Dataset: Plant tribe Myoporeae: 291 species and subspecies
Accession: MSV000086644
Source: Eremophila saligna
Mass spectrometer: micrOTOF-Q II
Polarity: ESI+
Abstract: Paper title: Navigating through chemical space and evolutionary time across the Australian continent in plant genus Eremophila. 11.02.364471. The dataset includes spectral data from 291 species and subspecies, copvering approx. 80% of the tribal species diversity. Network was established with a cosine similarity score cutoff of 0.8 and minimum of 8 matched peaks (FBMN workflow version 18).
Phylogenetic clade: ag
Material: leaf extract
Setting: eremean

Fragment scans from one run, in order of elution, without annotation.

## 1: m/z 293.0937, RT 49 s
strong (>30%): 202.058
medium (5-30%): 221.030 193.058 184.047 171.044 163.041 162.037 156.035 148.038 147.036 141.028 132.021 129.030 120.026 111.019 102.016
weak (<5%): 205.057 191.075 180.048 152.099 139.036 134.024 131.018 128.021 119.024 109.017 98.978

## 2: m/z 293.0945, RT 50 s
strong (>30%): 202.060
medium (5-30%): 239.047 221.040 193.057 184.054 171.040 169.049 162.036 156.038 147.031 141.032 138.023 129.055 120.025 119.017 111.047 111.019 110.014 107.024 98.975
weak (<5%): 205.056 175.042 165.067 161.028 157.048 132.131 132.023 129.031 128.101 125.021 122.025 89.021 69.033

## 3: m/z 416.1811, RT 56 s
strong (>30%): 372.194 178.099 104.106
medium (5-30%): 398.176 373.196 371.175 370.179 354.188 353.156 352.167 257.154 246.086 243.113 242.132 233.118 223.086 222.086 218.139 202.105 195.100 177.090 176.100 166.098 163.036 159.087 149.092 133.100 131.082 120.082 105.108 95.063 93.070 85.069
weak (<5%): 399.185 127.030

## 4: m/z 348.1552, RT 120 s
strong (>30%): 195.102 177.090
medium (5-30%): 277.112 254.115 253.109 231.103 219.100 213.086 196.105 193.085 191.108 190.104 189.067 178.093 165.090 159.082 149.095 135.075 133.062 131.084 122.067 97.067 97.027 95.049 85.064 83.057
weak (<5%): 249.120 237.112 214.100 157.101 125.062

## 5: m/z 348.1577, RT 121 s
strong (>30%): 195.104 177.092
medium (5-30%): 277.106 259.092 253.111 249.124 237.112 231.102 219.092 213.092 207.097 196.108 193.081 178.095 165.089 159.081 149.095 149.056 133.098 131.087 121.065 95.050 85.065 83.048 81.071
weak (<5%): 235.092 201.102 189.097 179.062 165.053 145.079 132.086 99.007 86.068

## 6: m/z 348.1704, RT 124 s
strong (>30%): 195.101 177.089 85.066
medium (5-30%): 277.113 253.109 237.113 235.096 231.100 219.110 201.088 196.103 178.100 165.091 161.059 159.079 149.097 141.059 131.085 119.082 97.060 97.026
weak (<5%): 278.117 272.196 259.102 237.163 221.108 207.114 193.086 177.053 160.083 133.100 116.079 99.048

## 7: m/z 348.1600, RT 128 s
strong (>30%): 195.103 177.091 85.064
medium (5-30%): 259.092 253.112 249.114 237.112 231.102 225.143 219.099 213.086 201.085 196.102 179.071 178.096 160.090 159.081 150.099 149.092 133.098 131.087 109.062 97.067 97.026 83.049
weak (<5%): 233.104 193.085 175.074 173.091 171.080 125.061 121.063

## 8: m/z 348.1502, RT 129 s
strong (>30%): 195.101 177.092 85.064
medium (5-30%): 277.105 259.102 253.108 241.086 237.155 237.111 231.101 207.185 196.105 193.084 191.108 189.087 179.075 178.098 173.098 165.092 159.080 150.095 149.098 147.079 133.103 131.084 123.080 97.029 95.050 83.047
weak (<5%): 219.103 213.085 162.094 119.083 115.047 109.066 86.068

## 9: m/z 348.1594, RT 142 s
strong (>30%): 195.101 85.064
medium (5-30%): 277.122 253.104 196.106 178.098 177.091 159.085 149.098 131.086
weak (<5%): 278.110 241.099 237.108 236.098 231.097 219.100 215.096 203.133 203.102 193.083 179.068 173.102 169.044 165.089 161.089 161.061 160.082 150.095 149.067 143.070 135.078 119.088 111.053 97.063 97.033 79.054

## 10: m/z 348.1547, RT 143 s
strong (>30%): 195.103 177.092 85.064
medium (5-30%): 259.092 253.104 237.108 231.108 219.104 207.104 196.103 193.085 165.088 159.080 149.099 133.105 131.086 97.028
weak (<5%): 260.092 250.113 241.082 191.105 183.060 179.068 175.077 161.054 147.079 145.102 139.073 119.085 109.066 97.063 95.050 93.069 83.056 81.070

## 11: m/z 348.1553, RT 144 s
strong (>30%): 195.103 177.092 85.066
medium (5-30%): 313.129 253.110 237.108 196.107 191.108 178.092 165.093 159.082 149.094 133.101 131.088 97.027 95.050 86.067
weak (<5%): 277.110 259.093 241.079 229.079 203.104 201.097 193.086 183.057 179.079 167.115 161.095 160.086 157.105 151.076 147.082 115.034 97.061 93.073 81.070

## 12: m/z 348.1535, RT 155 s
strong (>30%): 195.103 177.092 85.065
medium (5-30%): 259.098 253.112 241.085 237.114 235.100 219.100 196.101 178.095 165.090 159.082 149.097 141.059 133.103 131.086 123.082 111.042 99.042 97.063 97.028
weak (<5%): 277.125 231.102 217.090 196.175 193.094 189.094 183.065 179.062 175.073 171.083 163.105 160.086 95.053 79.065

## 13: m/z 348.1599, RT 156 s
strong (>30%): 195.101 177.090 85.065
medium (5-30%): 277.098 259.097 253.108 237.108 231.106 219.103 213.091 196.103 178.094 165.090 159.078 149.096 147.081 137.057 131.087 97.065
weak (<5%): 238.121 203.105 193.086 189.094 185.098 173.093 164.999 161.093 153.094 151.076 133.106 123.077 123.046 121.098 119.082 109.062 97.029

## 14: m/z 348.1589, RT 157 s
strong (>30%): 195.102 177.092 85.065
medium (5-30%): 253.105 237.113 231.102 219.098 196.106 191.106 183.067 165.088 161.095 159.082 150.099 149.101 147.081 133.100 131.089 121.101 97.067 97.028
weak (<5%): 277.109 260.090 259.093 249.112 241.093 235.097 213.089 209.074 201.091 193.086 185.106 178.091 175.106 145.139 105.070

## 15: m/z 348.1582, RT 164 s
strong (>30%): 195.101 177.091 85.065
medium (5-30%): 277.109 259.095 253.109 237.114 235.100 231.104 219.102 213.091 196.110 193.087 178.097 159.138 159.079 149.095 133.098 131.086 97.029
weak (<5%): 313.126 295.116 249.107 241.083 207.100 185.105 183.065 165.092 153.093 137.058 121.101 120.086 107.079 105.071 97.071 86.066

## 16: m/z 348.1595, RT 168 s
strong (>30%): 195.103 177.090 85.065
medium (5-30%): 277.105 259.095 253.107 237.115 213.095 196.104 178.099 165.092 159.081 149.094 133.103 131.085 97.027
weak (<5%): 295.108 241.085 231.092 219.099 217.086 193.087 185.090 175.072 147.044 137.061 121.098 121.067 119.087 111.041 109.062 97.067 93.070 86.068 83.046 60.049

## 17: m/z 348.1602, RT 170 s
strong (>30%): 195.102 177.091
medium (5-30%): 277.109 259.097 253.105 237.115 231.100 196.105 165.085 159.080 149.095 131.086 97.066 97.030 85.065
weak (<5%): 254.118 249.113 241.083 235.095 219.105 213.095 193.080 189.088 185.096 179.103 178.092 175.080 160.078 159.139 133.099 133.062 131.118 121.102 121.064 95.050 86.068

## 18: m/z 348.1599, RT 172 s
strong (>30%): 195.102 177.092 85.065
medium (5-30%): 253.109 237.111 196.105 178.094 165.088 159.080 149.095 147.081 131.086 97.028
weak (<5%): 313.120 295.115 277.115 259.095 254.105 249.113 241.084 235.097 231.097 219.101 213.088 203.109 193.087 191.102 179.070 173.093 161.093 160.083 150.103 137.095 133.108 93.069 86.073

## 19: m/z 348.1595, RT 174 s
strong (>30%): 195.101 177.091 85.065
medium (5-30%): 259.098 253.104 231.100 213.094 196.100 178.095 160.083 159.081 149.095 133.098 131.084 97.028
weak (<5%): 277.113 260.098 249.108 241.089 237.121 219.106 214.095 201.100 193.090 191.106 185.096 175.072 173.092 167.088 165.089 161.063 123.042 111.041 109.065 97.061 95.048

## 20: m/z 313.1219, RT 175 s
strong (>30%): 177.091 159.080 149.097 131.087 97.029
medium (5-30%): 277.101 202.102 195.100 193.082 189.113 186.133 185.097 178.090 177.148 175.075 165.093 161.094 161.060 160.092 151.073 147.084 145.099 137.062 133.102 132.093 121.063 119.085 109.061 105.068 98.030 97.066 96.049 95.050 93.068 85.067 79.058

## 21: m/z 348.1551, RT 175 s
strong (>30%): 195.101 177.090 85.065
medium (5-30%): 277.111 253.106 241.084 237.117 231.099 219.106 213.096 196.105 178.094 175.076 165.090 159.081 149.095 133.101 131.086 97.030
weak (<5%): 259.092 249.110 235.094 217.080 207.102 203.107 195.189 189.093 185.087 165.050 160.080 147.078 145.094 132.091 123.044 97.062 95.048

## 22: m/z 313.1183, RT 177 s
strong (>30%): 177.090 159.082 149.097 133.100 131.086 97.029 85.065
medium (5-30%): 213.090 195.101 185.093 173.097 161.096 160.084 151.070 150.104 147.081 145.100 143.086 137.063 135.079 132.088 121.101 121.065 119.084 111.045 109.066 107.083 107.049 105.071 99.043 97.065 95.046 93.072 91.055 81.068 79.056

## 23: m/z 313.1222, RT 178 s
strong (>30%): 195.101 177.092 159.080 149.096 133.100 131.087 97.028 85.064
medium (5-30%): 213.091 193.081 189.091 185.095 178.095 175.108 171.083 167.086 161.105 160.083 157.100 151.072 147.078 145.103 137.059 132.087 121.104 121.070 119.084 111.046 107.088 105.069 97.064 95.051 93.068 91.055 79.054 69.031

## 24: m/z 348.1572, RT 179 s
strong (>30%): 195.102 177.091 85.065
medium (5-30%): 277.117 253.110 237.110 235.095 219.102 207.099 196.103 189.095 178.091 159.081 149.098 133.103 131.087 99.045 97.030
weak (<5%): 259.098 249.113 231.100 211.099 193.087 185.098 175.074 171.072 165.091 160.081 151.073 121.101 119.086 105.070 97.064 95.052 93.070 91.055

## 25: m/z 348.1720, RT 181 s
strong (>30%): 195.102 177.091 85.064
medium (5-30%): 277.111 253.108 237.115 219.098 196.104 193.087 178.092 165.091 160.082 159.082 149.096 133.103 131.086 97.028 95.049
weak (<5%): 259.106 235.096 231.140 231.101 220.101 213.092 207.101 201.093 183.067 179.097 153.093 123.081 123.043 121.074 119.098 109.067 91.053 86.066

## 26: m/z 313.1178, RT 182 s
strong (>30%): 195.100 177.090 159.081 149.095 131.087 97.028 85.066
medium (5-30%): 213.092 196.106 189.089 187.076 185.094 178.092 175.078 173.092 161.093 159.122 157.100 147.080 143.083 141.054 137.059 135.082 133.101 133.065 132.091 121.100 121.062 109.067 107.084 105.067 99.044 98.034 95.051 91.054 81.070

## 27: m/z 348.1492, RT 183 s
strong (>30%): 195.100 177.091
medium (5-30%): 277.104 259.097 253.105 249.112 237.109 231.103 219.098 196.106 193.088 165.089 159.082 149.095 133.105 131.087 97.028 85.065
weak (<5%): 241.089 213.088 207.097 201.094 191.110 189.090 185.097 178.096 173.097 171.076 161.093 151.075 147.077 119.086 109.063 105.067 97.064 95.048

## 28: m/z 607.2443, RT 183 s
strong (>30%): 195.102
medium (5-30%): 553.190 421.210 313.129 295.108 277.109 268.097 259.108 257.125 253.103 249.115 233.109 196.111 177.092 159.082 105.070 85.066
weak (<5%): 323.148 204.126 178.091 175.069 165.087

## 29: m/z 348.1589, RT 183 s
strong (>30%): 195.102 177.091 159.080 85.064
medium (5-30%): 259.099 253.107 241.083 237.113 231.104 213.091 196.105 193.085 178.097 165.088 165.049 161.095 149.096 133.103 131.087 97.027 95.054
weak (<5%): 313.132 277.112 260.094 249.107 219.103 203.101 189.092 175.072 173.099 151.079 147.081 121.101 119.081 109.064 105.070

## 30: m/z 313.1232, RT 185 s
strong (>30%): 195.102 177.092 159.080 149.096 131.085 97.028 85.064
medium (5-30%): 259.103 235.099 219.098 213.087 201.098 191.067 189.089 185.100 173.096 165.093 161.097 161.060 150.103 148.082 147.083 145.102 143.085 133.104 132.089 121.098 119.089 111.048 109.067 107.085 105.071 95.050 93.070 91.053 69.033
